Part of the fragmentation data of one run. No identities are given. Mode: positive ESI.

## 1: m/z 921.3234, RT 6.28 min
#m/z	intensité
88.1161	17
89.1210	7
355.0728	8
597.9754	19
886.2518	100

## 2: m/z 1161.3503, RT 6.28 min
#m/z	intensité
184.0730	12
758.5637	65
759.5667	14
760.5863	2
780.5442	15
780.5726	7
781.5425	15
781.5708	6
781.6032	2
782.5661	100
783.5748	8
804.5443	13
805.5298	3
805.5554	7
806.5544	5
806.5815	4
1161.3363	54

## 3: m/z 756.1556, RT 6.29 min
#m/z	intensité
86.0913	5
184.0729	100
184.0975	7

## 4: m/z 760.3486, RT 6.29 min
#m/z	intensité
125.0006	4
184.0738	100
185.0765	25
186.0773	7
758.1282	3

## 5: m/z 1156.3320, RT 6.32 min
#m/z	intensité
184.0737	4
478.3204	1
502.3223	2
758.5691	23
759.5699	39
760.5743	24
761.5682	4
761.6075	2
762.5760	1
777.5434	4
1028.2096	2
1052.7330	1
1156.3230	100

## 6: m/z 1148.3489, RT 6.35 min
#m/z	intensité
184.0719	12
597.4841	3
721.4740	4
746.5771	12
758.5672	100
759.5587	5
759.6027	3
780.5472	81
784.6028	4
808.5684	3
1148.3641	16

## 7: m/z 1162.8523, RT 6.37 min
#m/z	intensité
184.0724	17
598.5022	3
758.5682	95
759.5697	45
760.5795	9
772.5675	4
780.5532	4
781.5533	8
782.5624	24
782.6053	3
783.5692	11
784.5819	100
785.5844	19
786.5848	5
806.5700	5
807.5840	7
808.5840	35
809.5773	18
831.5808	3
1034.2379	8
1154.3800	4
1162.8502	52

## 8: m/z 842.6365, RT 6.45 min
#m/z	intensité
184.0730	11
784.5834	100
842.6345	19

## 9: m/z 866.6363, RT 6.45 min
#m/z	intensité
184.0737	10
371.0882	2
528.3440	3
808.5861	100
866.6385	14

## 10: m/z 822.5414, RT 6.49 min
#m/z	intensité
86.0976	2
162.9558	3
184.0732	34
185.0780	5
186.0752	1
503.3334	1
763.4637	28
785.5788	2
806.5708	1
811.6330	1
819.8480	1
819.8867	2
819.9507	2
822.5362	100

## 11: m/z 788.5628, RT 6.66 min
#m/z	intensité
86.1016	3
184.0717	100
185.0758	13
186.0812	17
504.3286	47
505.3494	21
723.4976	47
729.4759	56
757.5158	6
760.5815	98
760.6046	5
761.5239	3
761.5882	28
761.6066	6
765.5915	10
766.5720	23
768.5837	6
782.5601	66
782.5901	7
783.5474	7
783.5711	7
784.5353	7

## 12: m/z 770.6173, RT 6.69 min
#m/z	intensité
184.0731	92
185.0765	15
186.0768	5
760.5817	51
761.5835	100
762.5882	78
763.5925	26

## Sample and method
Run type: pooled QC
Dataset: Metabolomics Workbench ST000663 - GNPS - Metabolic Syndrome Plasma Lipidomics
